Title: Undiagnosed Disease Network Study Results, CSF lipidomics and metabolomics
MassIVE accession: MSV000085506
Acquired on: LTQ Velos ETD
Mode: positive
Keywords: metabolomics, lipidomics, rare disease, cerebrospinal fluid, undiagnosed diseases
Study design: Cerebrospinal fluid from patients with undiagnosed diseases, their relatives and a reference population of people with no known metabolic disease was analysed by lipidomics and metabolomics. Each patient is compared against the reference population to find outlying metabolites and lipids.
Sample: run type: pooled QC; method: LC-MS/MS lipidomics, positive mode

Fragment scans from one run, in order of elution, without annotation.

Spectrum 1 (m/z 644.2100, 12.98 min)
<peaks>
223.068 : 8
225.110 : 5
355.153 : 5
356.144 : 3
357.073 : 8
371.097 : 13
372.093 : 9
373.085 : 25
445.174 : 4
446.136 : 5
447.109 : 15
559.225 : 2
579.161 : 3
584.159 : 3
586.370 : 3
593.381 : 3
594.476 : 20
595.150 : 100
608.461 : 3
609.262 : 17
626.162 : 7
627.440 : 20
</peaks>

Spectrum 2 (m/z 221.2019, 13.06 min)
<peaks>
109.131 : 4
113.047 : 10
133.143 : 6
149.167 : 7
161.100 : 24
164.182 : 9
175.221 : 20
177.172 : 5
179.008 : 26
193.150 : 14
203.173 : 100
204.091 : 7
205.174 : 6
</peaks>

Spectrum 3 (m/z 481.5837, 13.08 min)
<peaks>
120.047 : 4
121.048 : 22
181.113 : 100
182.127 : 3
421.460 : 59
422.200 : 3
423.191 : 3
462.770 : 3
463.391 : 7
464.342 : 2
</peaks>

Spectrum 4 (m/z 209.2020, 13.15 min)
<peaks>
121.101 : 1
129.041 : 1
135.165 : 2
137.161 : 1
139.176 : 10
149.118 : 17
151.161 : 3
152.185 : 15
163.088 : 2
167.092 : 12
177.096 : 2
181.098 : 3
182.176 : 22
191.088 : 38
192.180 : 6
209.205 : 100
</peaks>

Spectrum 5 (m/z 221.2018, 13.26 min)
<peaks>
109.121 : 1
113.133 : 1
125.145 : 1
151.141 : 1
161.147 : 2
163.122 : 3
164.968 : 2
175.158 : 2
193.139 : 1
203.162 : 11
204.175 : 1
221.205 : 100
</peaks>

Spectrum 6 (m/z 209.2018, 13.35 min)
<peaks>
109.050 : 4
113.134 : 3
121.149 : 2
133.142 : 2
137.961 : 3
139.175 : 14
147.143 : 3
149.041 : 28
151.193 : 12
152.148 : 17
153.124 : 13
163.183 : 15
166.148 : 3
167.117 : 35
173.152 : 7
177.184 : 4
181.199 : 3
191.101 : 100
206.132 : 2
</peaks>

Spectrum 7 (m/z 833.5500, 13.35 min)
<peaks>
265.149 : 12
280.974 : 39
283.228 : 44
298.994 : 100
327.291 : 57
340.995 : 12
355.012 : 6
401.142 : 7
445.203 : 9
463.215 : 9
489.158 : 22
507.168 : 13
533.220 : 16
535.473 : 31
551.231 : 7
563.196 : 11
581.205 : 25
591.436 : 9
607.259 : 14
625.268 : 23
689.409 : 64
815.435 : 8
</peaks>

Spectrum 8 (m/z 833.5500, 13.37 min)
<peaks>
280.996 : 6
283.143 : 14
298.962 : 100
327.371 : 32
401.124 : 11
489.121 : 60
507.194 : 12
533.312 : 30
535.476 : 6
551.335 : 7
563.169 : 22
573.476 : 18
581.258 : 25
591.576 : 19
607.203 : 37
609.519 : 15
625.226 : 26
689.477 : 44
773.374 : 8
802.462 : 7
815.416 : 33
816.551 : 18
</peaks>

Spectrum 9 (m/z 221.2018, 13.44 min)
<peaks>
113.096 : 9
123.091 : 4
125.095 : 7
133.119 : 9
137.182 : 5
151.070 : 5
161.157 : 20
162.088 : 5
163.111 : 8
164.156 : 4
165.059 : 13
175.123 : 30
178.150 : 4
179.202 : 14
193.146 : 12
203.172 : 100
204.118 : 17
</peaks>

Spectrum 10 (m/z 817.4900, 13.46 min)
<peaks>
264.956 : 2
283.026 : 100
535.509 : 29
547.244 : 3
557.516 : 28
575.512 : 5
</peaks>

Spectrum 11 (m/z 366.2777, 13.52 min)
<peaks>
89.032 : 5
121.041 : 100
209.200 : 2
211.203 : 29
229.256 : 15
306.362 : 4
307.208 : 3
348.221 : 15
349.251 : 8
</peaks>

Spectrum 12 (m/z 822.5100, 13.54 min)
<peaks>
270.125 : 3
325.162 : 6
368.195 : 23
382.133 : 9
386.211 : 19
548.375 : 3
586.387 : 100
588.489 : 4
601.500 : 3
604.384 : 55
737.384 : 3
762.241 : 2
764.297 : 3
765.537 : 4
766.567 : 37
804.505 : 3
805.639 : 3
</peaks>

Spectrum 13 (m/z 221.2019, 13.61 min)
<peaks>
113.102 : 5
135.145 : 6
137.069 : 5
151.183 : 8
162.153 : 7
163.145 : 15
165.108 : 6
179.194 : 19
185.198 : 5
203.128 : 100
204.137 : 10
</peaks>

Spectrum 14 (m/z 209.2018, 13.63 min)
<peaks>
109.132 : 3
111.031 : 2
113.023 : 5
123.117 : 2
124.145 : 14
137.170 : 3
139.096 : 19
149.109 : 36
151.180 : 13
152.122 : 35
153.143 : 10
163.183 : 10
167.089 : 40
173.177 : 3
177.198 : 3
178.858 : 2
182.168 : 44
191.151 : 100
</peaks>

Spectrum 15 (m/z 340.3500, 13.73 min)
<peaks>
97.082 : 2
109.145 : 2
114.088 : 3
128.117 : 2
164.178 : 3
199.234 : 3
213.238 : 5
214.273 : 2
241.264 : 4
255.256 : 3
269.280 : 5
270.311 : 3
283.321 : 2
303.361 : 5
304.370 : 37
305.320 : 44
322.358 : 71
323.343 : 100
</peaks>

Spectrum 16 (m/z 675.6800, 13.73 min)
<peaks>
95.123 : 3
105.983 : 3
138.000 : 3
184.074 : 100
185.077 : 32
186.079 : 15
216.119 : 3
220.180 : 3
339.187 : 3
371.069 : 4
371.177 : 3
398.932 : 3
452.655 : 3
460.188 : 3
575.690 : 3
</peaks>

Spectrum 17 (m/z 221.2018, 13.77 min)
<peaks>
109.065 : 8
111.126 : 10
113.134 : 7
121.030 : 8
125.090 : 7
150.185 : 5
151.096 : 6
161.178 : 28
163.152 : 19
165.172 : 7
175.226 : 19
179.158 : 13
193.200 : 19
203.143 : 100
204.063 : 9
</peaks>

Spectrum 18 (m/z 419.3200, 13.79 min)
<peaks>
85.105 : 15
113.108 : 3
127.122 : 60
149.056 : 25
261.108 : 10
275.121 : 100
289.148 : 6
293.165 : 24
401.257 : 11
402.270 : 3
</peaks>

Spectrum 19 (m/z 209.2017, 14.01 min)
<peaks>
83.083 : 1
111.102 : 2
113.102 : 3
121.075 : 2
123.165 : 1
125.144 : 2
139.093 : 12
149.044 : 15
151.151 : 3
163.214 : 4
166.167 : 4
167.149 : 20
173.201 : 2
181.128 : 3
182.235 : 20
191.101 : 44
192.149 : 9
209.199 : 100
</peaks>

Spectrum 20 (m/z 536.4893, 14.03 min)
<peaks>
133.014 : 4
239.132 : 38
273.217 : 3
379.262 : 100
476.279 : 2
478.301 : 2
518.387 : 7
519.385 : 39
527.620 : 3
</peaks>

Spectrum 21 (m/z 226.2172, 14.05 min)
<peaks>
72.056 : 7
137.178 : 2
141.167 : 26
155.196 : 4
166.127 : 61
167.184 : 100
169.188 : 9
170.220 : 2
180.156 : 8
184.231 : 6
208.202 : 30
209.207 : 13
</peaks>

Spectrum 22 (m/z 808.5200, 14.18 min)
<peaks>
241.172 : 6
370.170 : 34
371.158 : 29
372.174 : 6
588.362 : 37
589.371 : 100
590.347 : 38
</peaks>

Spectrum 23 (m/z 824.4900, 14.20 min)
<peaks>
485.384 : 5
568.279 : 5
604.354 : 12
605.374 : 34
606.324 : 100
675.641 : 6
710.478 : 6
724.169 : 6
730.613 : 6
765.721 : 9
766.509 : 8
767.488 : 15
768.586 : 12
780.951 : 6
791.756 : 9
806.629 : 9
808.356 : 5
</peaks>

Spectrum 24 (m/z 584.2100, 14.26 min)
<peaks>
237.080 : 100
238.081 : 34
239.077 : 52
311.099 : 5
312.100 : 2
313.097 : 6
</peaks>

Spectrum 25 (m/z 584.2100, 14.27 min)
<peaks>
237.116 : 16
238.131 : 6
239.115 : 10
371.148 : 2
373.171 : 4
534.338 : 11
535.194 : 100
</peaks>

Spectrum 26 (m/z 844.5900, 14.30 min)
<peaks>
408.467 : 92
511.276 : 36
626.467 : 53
628.761 : 39
644.373 : 70
672.248 : 41
695.213 : 45
714.813 : 35
759.363 : 100
760.088 : 71
763.059 : 52
782.410 : 66
783.029 : 54
784.455 : 98
786.316 : 45
791.583 : 42
801.069 : 79
804.234 : 50
806.060 : 50
806.719 : 39
812.393 : 48
826.635 : 91
</peaks>

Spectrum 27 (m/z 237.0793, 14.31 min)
<peaks>
104.055 : 30
105.101 : 4
109.078 : 5
123.048 : 4
137.075 : 3
138.162 : 8
149.043 : 2
152.188 : 4
159.200 : 4
163.200 : 4
165.115 : 3
167.212 : 3
171.183 : 5
177.162 : 14
180.185 : 6
191.097 : 13
195.209 : 8
201.025 : 8
209.072 : 7
218.007 : 7
219.127 : 100
220.228 : 12
</peaks>

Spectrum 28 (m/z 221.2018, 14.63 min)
<peaks>
111.117 : 7
123.134 : 6
125.114 : 14
135.143 : 7
161.117 : 15
162.163 : 10
165.201 : 11
179.174 : 15
193.226 : 14
203.177 : 100
204.235 : 18
</peaks>

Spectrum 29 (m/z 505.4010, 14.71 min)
<peaks>
329.259 : 4
347.284 : 3
354.725 : 4
375.414 : 4
379.166 : 3
405.199 : 4
417.132 : 8
417.957 : 5
420.426 : 4
421.412 : 4
429.149 : 4
445.257 : 8
446.986 : 8
461.226 : 11
469.252 : 7
470.205 : 4
471.400 : 3
487.316 : 49
488.432 : 28
496.129 : 5
497.125 : 40
505.397 : 100
</peaks>

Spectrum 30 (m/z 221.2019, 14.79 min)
<peaks>
109.124 : 8
111.122 : 7
133.169 : 5
147.176 : 5
161.155 : 19
163.186 : 20
165.206 : 18
175.187 : 15
177.215 : 9
179.116 : 19
193.132 : 15
203.124 : 100
204.171 : 17
</peaks>

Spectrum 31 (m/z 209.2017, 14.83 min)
<peaks>
83.112 : 3
109.138 : 4
111.058 : 2
113.146 : 5
123.135 : 5
139.143 : 19
140.152 : 3
149.130 : 57
151.171 : 10
152.130 : 36
153.167 : 17
163.144 : 8
167.103 : 41
173.215 : 4
181.219 : 11
182.184 : 54
191.107 : 100
192.196 : 29
</peaks>

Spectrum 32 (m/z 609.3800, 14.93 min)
<peaks>
283.154 : 17
323.110 : 11
343.056 : 13
363.209 : 11
365.143 : 23
419.141 : 100
475.358 : 75
477.332 : 20
479.306 : 26
495.371 : 14
521.198 : 19
535.205 : 34
549.117 : 63
550.180 : 12
551.274 : 46
553.374 : 29
565.112 : 27
573.328 : 12
589.549 : 12
590.461 : 19
591.421 : 90
592.389 : 35
</peaks>

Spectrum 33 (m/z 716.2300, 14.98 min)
<peaks>
149.045 : 6
221.085 : 4
223.064 : 11
225.044 : 6
237.080 : 47
266.999 : 3
281.052 : 16
285.011 : 11
297.082 : 5
299.063 : 13
311.099 : 2
341.019 : 28
355.071 : 100
359.030 : 23
371.103 : 16
415.039 : 3
429.090 : 33
</peaks>

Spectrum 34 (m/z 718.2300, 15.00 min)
<peaks>
149.045 : 11
223.065 : 13
237.080 : 60
238.082 : 13
239.077 : 19
281.052 : 16
285.013 : 12
299.061 : 12
341.020 : 25
342.019 : 10
343.016 : 28
355.071 : 73
356.072 : 40
357.069 : 100
359.029 : 14
360.032 : 11
361.026 : 26
371.103 : 9
373.099 : 12
429.091 : 14
430.092 : 12
431.088 : 32
</peaks>

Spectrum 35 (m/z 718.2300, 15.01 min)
<peaks>
225.117 : 3
281.110 : 2
299.147 : 3
355.040 : 5
356.131 : 3
357.166 : 7
371.047 : 7
372.055 : 5
373.161 : 10
429.090 : 13
430.079 : 11
431.131 : 27
445.129 : 10
446.155 : 9
447.111 : 22
521.230 : 4
653.236 : 8
667.941 : 11
669.135 : 100
683.154 : 39
699.417 : 2
700.628 : 2
</peaks>

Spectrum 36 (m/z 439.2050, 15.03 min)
<peaks>
309.224 : 2
325.057 : 2
327.117 : 2
351.324 : 2
357.241 : 2
379.199 : 6
381.134 : 3
383.170 : 77
393.284 : 2
403.232 : 2
421.331 : 11
422.478 : 2
439.210 : 100
</peaks>

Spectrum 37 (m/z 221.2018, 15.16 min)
<peaks>
97.062 : 5
125.151 : 12
133.121 : 10
151.198 : 7
163.100 : 11
164.068 : 5
165.138 : 5
179.036 : 8
185.133 : 5
193.167 : 16
203.099 : 100
204.108 : 20
</peaks>

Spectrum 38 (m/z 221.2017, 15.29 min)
<peaks>
95.107 : 5
113.044 : 8
125.033 : 8
135.088 : 5
147.017 : 5
161.135 : 16
162.079 : 6
163.126 : 20
165.164 : 11
177.101 : 6
179.114 : 11
203.159 : 100
204.002 : 9
</peaks>

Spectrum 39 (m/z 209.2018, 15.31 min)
<peaks>
113.103 : 3
125.114 : 3
135.144 : 10
137.151 : 4
139.164 : 29
149.121 : 44
151.044 : 9
152.152 : 40
153.087 : 14
163.106 : 13
165.109 : 6
167.090 : 39
177.144 : 3
182.172 : 57
191.140 : 100
206.240 : 4
</peaks>

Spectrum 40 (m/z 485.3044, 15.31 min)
<peaks>
123.042 : 61
164.921 : 54
181.085 : 100
195.100 : 55
209.077 : 44
223.095 : 39
253.142 : 26
255.119 : 29
256.268 : 38
295.149 : 42
297.133 : 36
342.661 : 23
353.192 : 53
400.766 : 25
403.201 : 27
408.985 : 22
</peaks>

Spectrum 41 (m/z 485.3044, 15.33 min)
<peaks>
181.104 : 16
195.133 : 12
239.206 : 14
281.285 : 11
295.029 : 11
297.025 : 21
325.248 : 10
335.182 : 12
353.328 : 22
355.239 : 15
367.236 : 18
397.303 : 23
411.407 : 16
425.250 : 77
426.210 : 11
427.294 : 25
440.318 : 11
441.281 : 13
466.372 : 12
467.294 : 100
468.312 : 28
476.752 : 13
</peaks>

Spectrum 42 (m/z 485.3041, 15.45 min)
<peaks>
237.196 : 12
293.239 : 12
311.229 : 11
325.298 : 13
353.241 : 24
355.156 : 27
359.230 : 11
365.202 : 13
367.299 : 11
383.234 : 13
397.316 : 19
400.796 : 15
411.291 : 16
424.470 : 19
425.228 : 56
426.485 : 10
427.311 : 28
443.066 : 15
449.321 : 20
467.275 : 100
468.399 : 23
476.788 : 15
</peaks>

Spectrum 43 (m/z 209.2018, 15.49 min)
<peaks>
113.027 : 6
121.132 : 3
123.109 : 2
124.125 : 13
125.091 : 3
135.144 : 9
139.150 : 24
140.150 : 2
147.112 : 2
149.136 : 36
151.147 : 9
153.138 : 14
165.119 : 5
166.991 : 42
167.880 : 3
172.791 : 6
177.108 : 5
181.168 : 7
182.194 : 48
191.198 : 100
206.141 : 3
</peaks>

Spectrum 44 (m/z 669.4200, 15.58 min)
<peaks>
123.940 : 6
173.164 : 7
221.746 : 8
283.263 : 16
304.752 : 8
402.147 : 8
493.076 : 8
499.241 : 61
555.302 : 100
556.304 : 14
611.364 : 42
</peaks>

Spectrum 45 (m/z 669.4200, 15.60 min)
<peaks>
339.197 : 14
365.363 : 15
381.268 : 14
425.326 : 19
467.394 : 14
481.274 : 16
537.379 : 15
539.346 : 47
569.343 : 49
581.307 : 22
584.063 : 28
595.295 : 15
608.736 : 18
609.464 : 74
611.406 : 100
613.272 : 17
625.163 : 30
631.690 : 15
633.240 : 20
634.496 : 13
651.373 : 82
652.033 : 14
</peaks>

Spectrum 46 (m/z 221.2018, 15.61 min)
<peaks>
111.146 : 6
121.065 : 5
137.172 : 4
149.037 : 3
161.147 : 10
163.138 : 9
165.073 : 15
175.142 : 24
179.179 : 17
185.130 : 3
193.151 : 4
203.131 : 100
203.982 : 6
</peaks>

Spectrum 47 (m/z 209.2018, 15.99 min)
<peaks>
99.132 : 3
113.100 : 6
127.128 : 2
138.150 : 5
149.101 : 53
150.004 : 2
151.147 : 10
153.156 : 17
163.162 : 9
167.188 : 35
173.139 : 3
177.193 : 3
181.214 : 14
182.194 : 48
191.039 : 100
192.107 : 25
</peaks>

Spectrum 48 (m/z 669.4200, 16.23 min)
<peaks>
306.947 : 4
311.238 : 3
319.159 : 3
424.219 : 3
426.315 : 3
453.290 : 5
481.305 : 4
509.599 : 4
517.724 : 6
537.504 : 4
539.393 : 6
543.489 : 3
584.161 : 4
587.378 : 4
606.550 : 3
609.548 : 8
611.365 : 100
625.372 : 5
633.483 : 4
634.566 : 5
651.194 : 7
661.465 : 3
</peaks>

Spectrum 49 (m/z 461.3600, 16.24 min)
<peaks>
83.104 : 8
85.058 : 35
99.084 : 41
113.116 : 8
141.148 : 76
149.128 : 7
155.124 : 63
289.040 : 100
303.116 : 74
307.179 : 28
321.184 : 22
443.280 : 3
</peaks>

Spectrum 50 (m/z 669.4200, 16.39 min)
<peaks>
181.223 : 12
267.188 : 21
295.335 : 31
309.140 : 17
311.375 : 16
397.379 : 18
423.256 : 22
479.397 : 25
497.418 : 16
555.390 : 21
581.502 : 32
583.057 : 19
584.240 : 22
595.237 : 29
609.373 : 59
611.400 : 100
633.296 : 23
634.356 : 20
635.652 : 12
637.463 : 14
649.210 : 15
651.369 : 53
</peaks>

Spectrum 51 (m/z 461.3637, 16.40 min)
<peaks>
83.064 : 7
85.091 : 33
99.059 : 38
113.105 : 7
141.092 : 73
148.988 : 8
155.120 : 64
289.085 : 100
301.927 : 2
303.099 : 86
307.150 : 26
321.177 : 22
443.215 : 2
</peaks>

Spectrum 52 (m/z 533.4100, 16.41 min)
<peaks>
111.093 : 14
112.115 : 4
125.059 : 5
167.168 : 5
168.198 : 2
169.196 : 3
185.155 : 4
273.181 : 18
274.234 : 26
275.174 : 35
291.132 : 15
292.170 : 19
293.178 : 25
345.227 : 30
346.251 : 64
347.193 : 100
513.462 : 3
514.440 : 32
515.419 : 80
</peaks>

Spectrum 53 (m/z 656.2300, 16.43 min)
<peaks>
237.047 : 15
311.078 : 3
371.080 : 2
606.535 : 10
607.162 : 100
</peaks>

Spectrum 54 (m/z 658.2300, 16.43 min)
<peaks>
163.061 : 7
237.080 : 100
238.081 : 31
239.077 : 43
311.099 : 6
312.100 : 3
313.097 : 5
</peaks>

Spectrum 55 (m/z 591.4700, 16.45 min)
<peaks>
255.036 : 5
271.277 : 6
285.101 : 7
309.312 : 8
313.773 : 5
318.704 : 9
321.195 : 5
403.329 : 5
433.490 : 6
461.418 : 7
488.438 : 5
509.397 : 6
515.408 : 8
528.570 : 5
531.573 : 24
532.544 : 28
533.523 : 100
545.369 : 10
547.261 : 7
555.470 : 7
573.431 : 85
574.551 : 39
</peaks>

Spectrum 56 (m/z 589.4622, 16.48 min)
<peaks>
459.400 : 3
469.541 : 6
489.284 : 2
492.099 : 2
526.182 : 2
527.444 : 2
529.406 : 9
531.441 : 100
545.255 : 2
571.407 : 9
572.413 : 5
</peaks>

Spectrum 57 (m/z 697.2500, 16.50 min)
<peaks>
309.331 : 11
395.237 : 14
401.301 : 23
407.227 : 12
421.120 : 14
453.246 : 11
465.387 : 12
469.418 : 17
547.173 : 11
555.320 : 10
567.308 : 29
579.366 : 15
597.480 : 12
599.553 : 12
609.400 : 24
612.069 : 13
622.647 : 13
637.412 : 60
639.166 : 18
653.226 : 30
679.483 : 100
680.641 : 28
</peaks>

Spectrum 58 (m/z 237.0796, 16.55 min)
<peaks>
85.083 : 2
104.123 : 29
105.134 : 5
135.158 : 5
138.148 : 17
139.099 : 3
141.144 : 3
163.080 : 3
166.209 : 4
175.106 : 5
177.192 : 22
178.075 : 2
179.092 : 20
189.201 : 2
191.238 : 15
193.249 : 3
195.159 : 10
205.216 : 5
209.166 : 4
219.135 : 100
220.185 : 15
</peaks>

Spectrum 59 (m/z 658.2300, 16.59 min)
<peaks>
163.061 : 5
237.080 : 100
238.081 : 29
239.077 : 40
311.099 : 6
312.099 : 3
313.097 : 4
</peaks>

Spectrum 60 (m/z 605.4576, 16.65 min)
<peaks>
265.193 : 22
266.333 : 29
321.182 : 13
329.716 : 12
469.483 : 19
475.252 : 14
517.461 : 14
520.210 : 12
521.104 : 14
529.191 : 13
531.054 : 33
543.476 : 16
545.335 : 100
546.525 : 26
547.331 : 31
561.207 : 11
569.369 : 17
573.505 : 14
586.975 : 35
587.660 : 54
588.482 : 36
597.044 : 15
</peaks>
